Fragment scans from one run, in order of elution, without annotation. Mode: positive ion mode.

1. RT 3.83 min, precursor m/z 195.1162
195.1154, 999; 133.0829, 90; 89.0591, 88; 135.0417, 82; 150.0595, 80; 139.0520, 64; 150.9527, 56; 149.8975, 52; 125.0669, 49; 109.1035, 43; 151.0540, 41; 170.9141, 39; 178.1049, 37

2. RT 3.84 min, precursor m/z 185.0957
163.1161, 999; 181.1262, 728; 127.0936, 178; 75.0253, 157; 109.1034, 127; 145.1048, 118; 97.9717, 90; 107.0548, 79; 93.0351, 72; 84.9597, 65; 160.9770, 62; 167.0855, 62; 124.0464, 60; 173.0005, 55

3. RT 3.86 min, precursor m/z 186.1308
163.1163, 999; 181.1250, 387; 145.1041, 161; 186.1312, 138; 127.0962, 86; 93.0370, 59; 75.0247, 55; 99.0613, 53; 168.9787, 42; 89.0430, 40; 79.0184, 39; 181.9491, 39; 167.1056, 26; 162.9704, 25

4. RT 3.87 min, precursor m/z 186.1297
163.1155, 999; 181.1253, 284; 145.1039, 166; 186.1320, 154; 127.0906, 79; 75.0258, 67; 93.0363, 52; 103.0563, 49; 139.0779, 36; 111.0457, 35; 129.0927, 30; 164.1148, 29; 121.0649, 28; 163.9424, 23

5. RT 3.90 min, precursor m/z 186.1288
163.1158, 999; 181.1261, 510; 186.1311, 392; 127.0931, 169; 145.0998, 158; 182.1279, 112; 75.0236, 80; 164.1156, 80; 79.0207, 69; 146.1065, 62; 81.0675, 52; 181.1022, 52; 107.0485, 47; 180.9800, 47

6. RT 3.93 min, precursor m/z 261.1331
261.1299, 999; 116.0041, 183; 181.8737, 126; 136.8910, 106; 172.0049, 103; 200.0996, 88; 226.1125, 83; 102.9633, 77; 164.9814, 77; 158.0538, 74; 183.1005, 68; 253.9198, 68; 154.9375, 66; 196.9140, 63

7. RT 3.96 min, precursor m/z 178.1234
178.1241, 999; 119.0469, 237; 160.0810, 91; 82.0634, 80; 153.9852, 57; 91.0546, 55; 130.9986, 39; 128.9494, 36

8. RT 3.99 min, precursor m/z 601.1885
601.1932, 999; 405.1076, 115; 504.9510, 96; 599.0500, 90; 420.9720, 84; 557.0569, 84; 259.0973, 79; 541.9235, 79; 590.9454, 70; 592.9876, 70; 257.0307, 68; 485.0742, 68; 313.0384, 65; 445.2354, 65

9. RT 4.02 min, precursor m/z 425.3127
117.0912, 999; 175.1313, 617; 233.1697, 330; 425.3087, 194; 99.0796, 165; 120.0825, 101; 175.0911, 101; 101.0950, 93; 249.1126, 84; 400.0115, 84; 214.0551, 78; 312.1301, 78; 163.1152, 75; 145.0255, 72

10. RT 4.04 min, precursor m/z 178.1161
119.0498, 999; 120.0521, 584; 161.0911, 415; 174.0953, 348; 91.0535, 281

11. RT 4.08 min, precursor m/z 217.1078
217.1078, 999; 174.9523, 89; 141.0898, 80; 210.9347, 60; 190.9523, 52

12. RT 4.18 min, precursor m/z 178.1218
178.1245, 999; 119.0523, 243; 172.9121, 110; 91.0535, 68; 143.9759, 47

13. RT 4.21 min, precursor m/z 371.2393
371.2415, 999; 127.1154, 102; 77.0072, 91; 353.2268, 88; 147.1178, 80; 278.1411, 80; 204.1043, 77; 337.2648, 77; 350.0040, 77; 101.9718, 74; 325.2520, 74; 219.1187, 71; 323.0456, 69; 313.9454, 66

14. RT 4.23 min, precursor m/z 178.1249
178.1240, 999; 166.0960, 103; 126.9569, 100; 137.9620, 94; 119.0437, 87; 120.0557, 84; 133.0048, 62; 116.0716, 59; 156.9735, 53

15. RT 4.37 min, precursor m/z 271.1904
271.1872, 999; 167.0493, 87; 179.1058, 85; 267.9313, 77; 100.8567, 74; 159.0194, 69; 173.1247, 64; 184.0148, 64; 164.9743, 53; 235.0956, 53; 135.1135, 45

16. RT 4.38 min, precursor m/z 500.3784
483.3548, 999; 500.3734, 571; 117.0904, 519; 175.1347, 451; 484.3541, 246; 233.1735, 234; 176.1368, 110; 291.2140, 90; 448.1825, 90; 485.3663, 90; 331.9765, 74; 349.2603, 72; 425.3129, 70; 364.1734, 68

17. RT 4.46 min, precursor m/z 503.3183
503.3181, 999; 117.0923, 145; 324.0452, 118; 175.1358, 80; 465.0628, 80; 482.1008, 80; 159.1186, 70; 276.1349, 70; 360.0564, 64; 483.1928, 64; 188.0588, 62; 432.4890, 62; 460.4129, 62; 501.1557, 62

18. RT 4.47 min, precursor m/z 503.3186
503.3219, 999; 171.1272, 79; 441.9996, 70; 445.2635, 62; 458.9345, 55; 501.1147, 53; 177.1043, 48; 159.0232, 46; 151.1201, 43; 173.1186, 41; 167.9727, 40; 233.1127, 40; 385.1452, 40; 471.1346, 36

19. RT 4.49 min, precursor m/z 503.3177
503.3166, 999; 170.9591, 63; 145.0173, 62; 424.0760, 62; 268.0955, 56; 339.6771, 56; 278.8895, 54; 318.9929, 52; 392.7971, 52; 418.6700, 50; 172.9426, 49; 441.9652, 49; 133.1039, 47; 280.8630, 47

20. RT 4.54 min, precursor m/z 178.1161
119.0495, 999; 166.0297, 336; 122.0182, 293; 154.0506, 284; 140.0566, 276; 145.0392, 276; 158.9568, 198; 120.0501, 189; 97.9906, 181; 158.9993, 155; 136.9515, 146

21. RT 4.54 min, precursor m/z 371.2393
371.2409, 999; 165.0908, 140; 311.0521, 104; 345.1901, 104; 210.0453, 85; 348.6944, 85; 355.9562, 85; 227.9277, 83; 286.7043, 83; 350.0064, 83; 358.0120, 80; 207.1758, 78; 221.0287, 78; 305.0140, 75

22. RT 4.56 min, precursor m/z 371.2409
371.2427, 999; 247.9336, 64; 353.7601, 60; 277.1597, 57; 245.9436, 52; 191.1214, 49; 147.0871, 46; 131.0542, 43; 359.2591, 43; 113.0588, 42; 352.3299, 42; 288.9804, 37; 317.9609, 37; 319.1401, 37

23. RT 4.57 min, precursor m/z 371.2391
371.2414, 999; 349.0066, 73; 358.2366, 52; 364.2070, 45; 269.9756, 43; 305.1032, 43; 118.9281, 40; 139.1062, 40; 276.7110, 40; 347.9982, 39; 355.2295, 39; 338.9994, 37; 369.1845, 37; 343.1842, 36

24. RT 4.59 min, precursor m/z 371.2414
371.2430, 999; 329.1917, 233; 307.7451, 113; 357.9996, 95; 206.9194, 83; 243.0593, 83; 349.0100, 83; 157.0639, 81; 349.1330, 81; 331.1992, 75; 173.0698, 72; 179.0965, 69; 247.9350, 69; 229.9207, 66

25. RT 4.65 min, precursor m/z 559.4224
541.4000, 999; 117.0931, 613; 559.4262, 356; 233.1758, 316; 291.2173, 211; 129.1010, 196; 369.1947, 176; 213.1195, 171; 420.2089, 171; 437.9627, 166; 221.0442, 151; 527.2834, 146; 219.0191, 141; 556.8342, 141

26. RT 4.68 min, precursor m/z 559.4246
541.3920, 999; 175.1311, 689; 559.4232, 615; 117.0919, 467; 291.2117, 449; 233.1748, 292; 542.3900, 246; 234.1740, 200; 116.0816, 132; 297.0156, 111; 367.2639, 105; 541.0386, 105; 176.1459, 98; 543.4144, 95

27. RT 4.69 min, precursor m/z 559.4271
541.3973, 999; 117.0919, 984; 175.1327, 698; 559.4300, 552; 233.1751, 511; 291.2183, 374; 542.4033, 351; 349.2545, 210; 157.1219, 149; 176.1414, 134; 231.1564, 129; 543.3914, 123; 519.0557, 120; 234.1721, 96

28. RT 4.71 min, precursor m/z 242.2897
242.2860, 999; 233.9273, 119; 158.9546, 81; 100.0829, 66; 223.0661, 56; 197.1604, 53

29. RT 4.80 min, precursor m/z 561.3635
561.3638, 999; 383.8158, 86; 251.0238, 72; 291.0067, 70; 541.3860, 65; 99.9736, 61; 525.1913, 56; 233.0162, 54; 264.8921, 54; 503.3278, 54; 321.0340, 51; 280.0882, 49; 229.0790, 47; 341.0573, 44

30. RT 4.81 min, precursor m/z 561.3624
561.3658, 999; 364.1559, 113; 112.0855, 98; 145.1010, 82; 217.1403, 82; 299.9738, 82; 129.0681, 79; 559.4465, 79; 372.1971, 69; 414.8289, 69; 516.9424, 66; 440.3739, 63; 518.9772, 63; 336.1778, 57

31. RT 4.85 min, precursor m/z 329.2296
329.2298, 999; 311.2047, 229; 327.1974, 119; 125.1287, 106; 177.0145, 103; 200.0304, 97; 253.0839, 97; 135.1194, 94; 238.1216, 81; 288.0059, 81; 295.2215, 81; 181.1530, 78; 119.0857, 75; 283.1810, 75

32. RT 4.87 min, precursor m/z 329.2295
329.2268, 999; 174.9895, 253; 98.9829, 240; 197.1114, 172; 176.0002, 162; 327.1786, 152; 250.9939, 105; 327.2437, 105; 253.0035, 98; 184.0486, 91; 286.8723, 91; 82.9469, 81; 197.1464, 81; 313.2163, 81

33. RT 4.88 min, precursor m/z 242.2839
242.2865, 999; 143.0073, 135; 226.0164, 116; 85.0657, 105; 173.0619, 91; 183.1357, 88; 79.0220, 77; 98.1003, 77; 141.1239, 69; 227.0364, 69; 129.0675, 58; 145.1208, 52; 145.1569, 50; 215.0200, 50

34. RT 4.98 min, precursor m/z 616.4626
287.9489, 999; 243.9389, 994; 245.9421, 912; 477.9937, 830; 616.4669, 825; 269.9350, 772; 117.0903, 647; 540.0059, 632; 351.9593, 622; 393.9685, 608; 246.9194, 540; 599.4292, 536; 247.9300, 526; 413.9780, 488

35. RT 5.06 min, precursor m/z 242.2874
242.2850, 999; 85.1037, 381; 190.9636, 85; 143.1408, 81; 186.2193, 62; 157.1572, 59; 197.1268, 55

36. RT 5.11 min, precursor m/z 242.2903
85.1006, 999; 240.2274, 566; 84.9598, 500; 135.0766, 500; 207.1743, 433; 223.1235, 400; 140.0766, 383; 113.1339, 366; 167.1459, 333; 180.0918, 316; 225.1933, 300; 129.0670, 283

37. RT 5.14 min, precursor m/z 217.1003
148.0579, 999; 193.1052, 959; 193.0762, 699; 173.0492, 480; 194.9439, 440; 212.0709, 420; 213.9699, 320

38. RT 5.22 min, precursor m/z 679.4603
679.4683, 999; 319.2256, 107; 639.4662, 99; 565.7466, 94; 591.0444, 88; 229.0920, 83; 431.1132, 80; 258.2783, 77; 317.1900, 72; 359.8613, 72; 643.6115, 72; 460.9871, 66; 621.4034, 66; 655.9903, 66

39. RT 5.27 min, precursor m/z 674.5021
674.5093, 999; 657.4832, 438; 233.1735, 290; 291.2220, 265; 180.9909, 216; 157.1262, 204; 269.0201, 204; 160.0899, 197; 115.0743, 191; 613.0471, 173; 292.2047, 166; 612.7465, 160; 663.4606, 160; 389.2545, 142

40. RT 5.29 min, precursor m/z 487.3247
487.3213, 999; 209.8312, 103; 221.1245, 88; 443.2042, 61; 235.0634, 58; 460.2065, 58; 227.1246, 53; 299.0795, 50; 387.2923, 50; 419.1680, 50; 437.1779, 50; 445.2765, 48; 239.0222, 45; 387.7335, 45

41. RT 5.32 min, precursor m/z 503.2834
503.2805, 999; 361.2880, 112; 399.2393, 102; 205.1380, 89; 307.2527, 89; 479.7906, 84; 80.9511, 69; 447.0038, 69; 381.2393, 61; 398.9364, 61; 457.2726, 61; 479.0919, 59; 202.1672, 54; 482.8371, 54

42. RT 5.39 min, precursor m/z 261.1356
85.0655, 999; 100.0478, 896; 209.0650, 793; 123.1148, 586; 203.1826, 551

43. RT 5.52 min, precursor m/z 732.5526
732.5428, 999; 117.0907, 784; 259.1676, 289; 555.6738, 272; 690.0021, 223; 487.1276, 198; 626.9570, 198; 730.9738, 190; 437.1960, 182; 283.2620, 165; 357.0134, 165; 425.3047, 165; 621.4028, 165; 189.0104, 157

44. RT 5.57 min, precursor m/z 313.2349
313.2364, 999; 131.0864, 100; 179.1082, 74; 294.2378, 70; 202.1786, 68; 253.1445, 66; 95.0480, 64; 253.0259, 62; 289.9371, 59; 111.0828, 57; 311.1729, 57; 135.1147, 51; 229.0750, 49; 77.0065, 47

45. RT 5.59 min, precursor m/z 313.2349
313.2340, 999; 268.1043, 102; 85.0170, 68; 170.0851, 68; 281.2347, 68; 172.0859, 62; 279.2433, 62; 311.2161, 62; 151.1113, 60; 133.1014, 54; 161.0924, 54; 205.1325, 52; 280.1404, 50; 296.2639, 48

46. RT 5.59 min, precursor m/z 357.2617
357.2602, 999; 355.2458, 144; 271.0799, 78; 251.0840, 76; 322.0248, 69; 103.0428, 64; 207.9903, 64; 219.1469, 57; 269.1948, 54; 228.1471, 50; 341.2522, 47; 128.0622, 40; 332.3080, 40; 337.1926, 40

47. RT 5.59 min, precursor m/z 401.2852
401.2892, 999; 115.9591, 234; 366.9902, 154; 399.2538, 116; 133.9717, 85; 315.1817, 85; 370.1683, 85; 399.1799, 85; 252.1495, 83; 283.2632, 83; 143.0173, 77; 360.1542, 77; 151.9668, 74; 299.1414, 74

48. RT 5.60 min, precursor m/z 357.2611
357.2611, 999; 341.2501, 105; 133.0375, 73; 355.2438, 66; 314.2968, 61; 322.2226, 58; 338.9301, 58; 117.0349, 40; 136.0827, 39; 220.1734, 37; 81.0710, 36; 245.1584, 36; 276.9844, 36; 289.1237, 36

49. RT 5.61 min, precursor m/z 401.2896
401.2890, 999; 399.2603, 230; 115.9617, 113; 277.1857, 103; 182.1891, 87; 135.1184, 80; 307.1909, 71; 166.1323, 66; 357.9965, 66; 377.0045, 59; 266.0868, 56; 341.0525, 56; 230.8658, 54; 387.0143, 54

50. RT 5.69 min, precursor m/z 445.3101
445.3139, 999; 435.4563, 114; 219.9828, 107; 81.0703, 94; 371.7395, 94; 387.1870, 94; 443.2212, 94; 308.9129, 90; 217.0986, 84; 236.0372, 77; 280.0433, 77; 243.1341, 74; 389.2194, 60; 312.1325, 57

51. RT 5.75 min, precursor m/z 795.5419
795.5518, 999; 730.9773, 90; 661.4825, 77; 791.5864, 77; 308.1107, 69; 634.0706, 66; 755.0566, 61; 729.8845, 56; 245.9328, 53; 372.8403, 53; 451.1892, 53; 662.9738, 53; 713.0203, 53; 532.1306, 48

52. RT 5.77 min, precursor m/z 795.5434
795.5494, 999; 713.0380, 38; 527.7407, 34; 737.5950, 33; 566.2815, 32; 791.5714, 32; 792.6064, 32; 574.3019, 30; 115.9649, 29; 175.1372, 29; 732.0008, 28; 789.1650, 28; 387.0547, 27; 730.9348, 25

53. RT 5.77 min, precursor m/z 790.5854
117.0902, 999; 790.5787, 587; 188.1146, 450; 101.0596, 425; 131.0664, 412; 213.1074, 412; 397.1884, 400; 773.5580, 350; 786.5842, 325; 150.0148, 300; 725.9727, 300; 598.9046, 275; 115.9581, 262; 729.9169, 262

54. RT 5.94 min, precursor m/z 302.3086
302.3063, 999; 258.9099, 73; 113.0594, 68; 151.0935, 53; 284.2945, 53; 285.2911, 53; 300.2910, 51; 285.0280, 49

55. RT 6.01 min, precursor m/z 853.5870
853.5925, 999; 765.6033, 119; 117.0862, 89; 401.2333, 79; 90.9753, 69; 140.0664, 67; 349.0131, 64; 622.0386, 64; 850.6273, 62; 441.0144, 57; 675.9789, 57; 836.7408, 57; 356.0253, 54; 155.8581, 52

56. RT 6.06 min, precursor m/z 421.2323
421.2349, 999; 321.1462, 157; 146.9834, 90; 221.0517, 85; 341.2101, 77; 304.8203, 57; 377.3257, 47; 394.8294, 47; 419.2806, 47; 343.1653, 45; 382.3400, 45; 400.0306, 42

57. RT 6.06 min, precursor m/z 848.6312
848.6367, 999; 117.0917, 500; 177.1121, 234; 175.1319, 216; 635.0912, 191; 441.8863, 179; 709.8400, 173; 831.6080, 173; 599.4349, 166; 732.1943, 166; 176.1427, 160; 771.3984, 148; 393.2588, 142; 523.2045, 142

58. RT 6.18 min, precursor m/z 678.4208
678.4184, 999; 382.2404, 284; 225.9369, 267; 498.2145, 250; 333.1416, 241; 412.7944, 224; 173.0984, 215; 593.0607, 207; 632.3625, 198; 674.4340, 198; 243.2932, 190; 675.0009, 190; 199.1048, 172; 235.0360, 164

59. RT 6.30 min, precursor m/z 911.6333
911.6292, 999; 907.6786, 155; 908.6978, 73; 338.1697, 48; 415.1227, 45; 447.0237, 45; 120.0824, 44; 499.2243, 41; 437.2558, 40; 271.1444, 38; 909.6859, 38; 184.1095, 37; 707.7698, 37; 168.9646, 34

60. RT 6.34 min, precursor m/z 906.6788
906.6836, 999; 326.1568, 717; 364.9161, 717; 801.0200, 608; 302.9446, 586; 198.1263, 565; 417.2292, 543; 794.9631, 543; 508.9395, 521; 291.1591, 500; 369.2789, 500; 441.9301, 500; 889.3475, 478; 317.3445, 434

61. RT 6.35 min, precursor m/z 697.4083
697.4105, 999; 462.7536, 111; 484.2929, 99; 675.0510, 99; 694.4381, 96; 681.5090, 80; 510.1819, 74; 299.0589, 68; 337.0129, 68; 553.5319, 68; 317.1819, 65; 653.9730, 59; 381.2516, 55; 591.1212, 55

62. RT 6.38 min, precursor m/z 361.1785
361.1769, 999; 359.2264, 147; 245.0806, 62; 227.2065, 60; 163.0768, 52; 301.1437, 46; 133.0230, 43; 174.0296, 42; 251.2339, 42; 261.9741, 42; 275.2883, 42; 177.1632, 39; 255.2238, 34; 169.0159, 33

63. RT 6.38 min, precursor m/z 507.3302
507.3242, 999; 505.3505, 177; 200.1023, 153; 374.2255, 125; 421.2151, 97; 164.9293, 94; 505.2881, 83; 403.1087, 73; 337.1942, 66; 382.7473, 66; 254.9713, 59; 351.9449, 59; 401.2379, 59; 436.0078, 55

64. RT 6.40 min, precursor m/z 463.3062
463.3015, 999; 164.1496, 98; 151.1002, 90; 445.7997, 90; 164.9306, 88; 274.0253, 65; 425.3126, 65; 402.1556, 62; 371.2058, 59; 375.1804, 54; 442.1353, 52; 403.3105, 49; 201.1065, 46

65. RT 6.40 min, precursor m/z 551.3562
551.3505, 999; 549.0283, 116; 503.7761, 113; 173.0896, 84; 291.2011, 84; 390.2373, 81; 256.8206, 78; 349.3109, 78; 490.8031, 78; 548.3879, 71; 363.1739, 68; 99.0779, 65; 132.8495, 65; 389.2673, 65

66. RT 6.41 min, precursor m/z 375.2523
375.2521, 999; 356.3096, 104; 373.2744, 85; 83.0852, 73; 144.9584, 71; 185.9335, 71; 329.2346, 66; 111.1116, 50; 337.2878, 47; 355.2848, 47; 164.9284, 42

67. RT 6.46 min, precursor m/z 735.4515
735.4500, 999; 234.1783, 79; 689.4501, 73; 242.2503, 71; 309.1624, 65; 371.2412, 63; 87.0431, 59; 468.7491, 59; 281.1809, 52; 369.0341, 52; 333.2848, 50; 589.3510, 48; 184.0699, 46; 643.2835, 46

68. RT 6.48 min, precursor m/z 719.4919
719.4957, 999; 543.0594, 89; 246.1420, 81; 118.0919, 76; 157.1256, 76; 717.8430, 76; 445.0013, 69; 716.5551, 69; 717.5319, 69; 647.2744, 67; 317.9557, 62; 607.1726, 62; 701.4291, 62; 395.9128, 59

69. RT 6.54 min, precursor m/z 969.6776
969.6693, 999; 965.7350, 85; 437.1934, 56; 810.7547, 54; 967.5903, 54; 430.0625, 52; 412.4713, 50; 193.0986, 48; 485.0481, 43; 573.1089, 43; 771.4974, 43; 291.2141, 41; 639.2439, 41; 928.0980, 39

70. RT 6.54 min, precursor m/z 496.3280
496.3326, 999; 494.5615, 246; 273.1943, 164; 461.8164, 137; 117.0951, 116; 413.3372, 116; 87.0438, 113; 199.1299, 113; 490.3057, 89; 135.0984, 79; 476.2245, 79; 494.3044, 79; 118.0945, 75; 426.8709, 75

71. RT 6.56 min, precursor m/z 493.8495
117.0935, 999; 416.2690, 796; 453.1671, 796; 177.0235, 555; 186.1140, 537; 118.0971, 518; 89.0607, 500; 438.2029, 500; 212.2448, 481; 417.0621, 462; 257.2417, 426; 491.3246, 426; 479.1828, 407; 479.3615, 407

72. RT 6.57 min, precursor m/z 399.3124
399.3087, 999; 397.2835, 216; 133.9697, 151; 367.9801, 135; 199.0756, 116; 97.1040, 106; 115.9574, 106; 169.1222, 103; 254.1710, 97; 294.9608, 93; 113.9658, 90; 277.9685, 90; 301.1488, 84; 367.0034, 84

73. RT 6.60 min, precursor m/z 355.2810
331.3024, 999; 355.2845, 951; 332.3032, 294; 313.2918, 274; 349.3159, 198; 77.0044, 116; 286.9627, 103; 242.9647, 91; 95.0161, 87; 350.3222, 80; 327.2399, 75; 148.0849, 73; 269.9571, 73; 309.1963, 73

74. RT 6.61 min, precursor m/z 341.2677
341.2636, 999; 103.0859, 95; 81.0687, 77; 77.0025, 70; 86.0571, 49; 187.0642, 47; 222.8879, 41; 85.0775, 38; 219.2049, 38; 232.2228, 38; 301.1516, 38; 109.0826, 37; 107.9662, 32; 281.2521, 32

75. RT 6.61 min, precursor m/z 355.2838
331.3051, 999; 332.3037, 478; 121.0709, 233; 131.0901, 204; 333.2954, 200; 313.2961, 171; 163.1189, 155; 147.0840, 149; 95.0192, 139; 97.0266, 123; 187.9338, 116; 103.0309, 107; 83.0479, 100; 107.0462, 94

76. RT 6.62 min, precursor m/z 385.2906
385.2960, 999; 97.0663, 90; 347.3023, 80; 164.1410, 66; 383.2800, 66; 343.9650, 54; 89.0579, 51; 109.0623, 51; 214.1688, 51; 213.0530, 46; 302.9072, 46; 224.9342, 44; 361.2056, 44; 375.2251, 44

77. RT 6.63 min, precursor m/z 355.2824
355.2796, 999; 331.3058, 570; 332.3075, 175; 75.0250, 85; 331.2741, 83; 314.2941, 73; 331.2199, 67; 139.0847, 65; 81.0702, 61; 103.0669, 59; 350.9128, 59; 77.0046, 57; 147.0874, 57; 79.0207, 55

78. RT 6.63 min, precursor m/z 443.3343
443.3325, 999; 270.0789, 103; 251.1603, 89; 243.1241, 72; 397.1936, 66; 405.3724, 66; 315.1902, 63; 356.9846, 63

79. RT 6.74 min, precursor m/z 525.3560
525.3503, 999; 133.0884, 310; 509.3971, 253; 509.4353, 146; 272.2115, 143; 510.4067, 143; 327.1931, 140; 227.2449, 130; 233.1732, 113; 81.0281, 107; 181.0332, 103; 135.0974, 100; 247.9973, 97; 91.0741, 93

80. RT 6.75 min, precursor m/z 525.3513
525.3528, 999; 117.0907, 180; 81.0314, 171; 327.2043, 164; 509.4132, 109; 215.1408, 80; 242.2919, 78; 133.0898, 74; 329.1913, 65; 482.0004, 62; 291.2064, 56; 389.2586, 56; 101.0958, 54; 186.1234, 54

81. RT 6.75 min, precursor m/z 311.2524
311.2567, 999; 133.1065, 118; 81.0691, 103; 247.0079, 103; 309.1353, 100; 239.1500, 91; 292.8941, 87; 162.1045, 85; 173.1040, 78; 270.2839, 75; 173.0120, 66; 123.1232, 63; 107.0506, 60; 205.0628, 48

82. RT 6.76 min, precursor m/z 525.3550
525.3484, 999; 273.1935, 164; 286.1849, 101; 99.0834, 92; 403.4112, 89; 445.2612, 89; 523.3336, 89; 331.2281, 83; 142.9827, 78; 242.2962, 78; 401.2251, 72; 429.2790, 72; 175.1169, 69; 380.7508, 69

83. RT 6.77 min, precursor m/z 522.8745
509.4109, 999; 215.1471, 904; 186.1229, 539; 242.2811, 491; 247.1673, 491; 327.2021, 428; 157.1005, 412; 246.9580, 412; 117.0911, 396; 115.0772, 380; 404.1391, 349; 407.2625, 333; 191.0352, 301; 331.2000, 285

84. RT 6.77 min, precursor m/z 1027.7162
1027.7177, 999; 1023.7522, 65; 187.9676, 55; 475.3062, 53; 989.0024, 47; 681.3622, 40; 337.0237, 38; 672.3192, 38; 115.0517, 37; 165.1259, 37; 227.0264, 37; 499.1868, 37; 215.1417, 35; 313.2068, 35

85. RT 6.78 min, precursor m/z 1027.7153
1027.7188, 999; 427.1204, 88; 1024.7605, 88; 195.1210, 65; 391.2480, 60; 117.0900, 56; 476.9345, 56; 664.0284, 56; 257.1948, 54; 537.1053, 54; 695.3784, 54; 115.0738, 52; 391.1502, 47; 491.2468, 47

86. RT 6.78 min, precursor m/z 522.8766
117.0910, 999; 242.2853, 372; 186.1280, 291; 413.1374, 254; 175.1395, 245; 512.2934, 236; 273.1888, 227; 384.0322, 227; 480.8302, 227; 521.3077, 218; 170.2026, 209; 135.0013, 200; 380.6887, 200; 487.3315, 200

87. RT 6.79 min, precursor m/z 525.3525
525.3542, 999; 242.2839, 100; 509.4103, 86; 133.0885, 82; 274.7060, 72; 215.1419, 65; 234.1784, 65; 75.0424, 63; 186.1242, 63; 189.0103, 63; 305.7205, 63; 101.0959, 61; 327.2011, 58; 381.2514, 58

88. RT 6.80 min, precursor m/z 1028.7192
1028.7061, 999; 1026.0323, 161; 783.4618, 150; 789.1399, 150; 80.9559, 145; 539.0032, 134; 1027.1122, 129; 735.0176, 124; 827.4353, 124; 255.2077, 118; 173.0788, 113; 621.4228, 113; 753.1272, 113; 866.4304, 113

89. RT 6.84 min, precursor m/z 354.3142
331.2990, 999; 95.0159, 206; 113.0754, 187; 131.0885, 172; 332.2943, 164; 147.0784, 160; 117.0729, 153; 79.0244, 122; 238.0753, 118; 111.1180, 107; 153.0936, 107; 165.1004, 103; 97.1062, 99; 107.0826, 99

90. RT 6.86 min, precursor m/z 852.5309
852.5400, 999; 337.1767, 158; 848.6104, 153; 87.0467, 147; 508.5832, 147; 117.0890, 131; 164.9262, 125; 293.1276, 125; 647.2415, 125; 806.5251, 125; 517.1970, 120; 251.1821, 115; 173.9802, 109; 354.9961, 109

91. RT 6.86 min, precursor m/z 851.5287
851.5329, 999; 848.6326, 120; 87.0427, 91; 847.5780, 85; 702.4879, 64; 805.5366, 56; 328.0354, 47; 593.0291, 47; 808.9966, 47; 260.0568, 44; 430.2939, 42; 807.5758, 42; 309.0366, 39; 607.2405, 38

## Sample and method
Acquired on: maXis
Study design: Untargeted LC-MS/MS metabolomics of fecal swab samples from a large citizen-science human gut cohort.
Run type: blank
Data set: AmericanGut3K dataset
Keywords: Fecal
Repository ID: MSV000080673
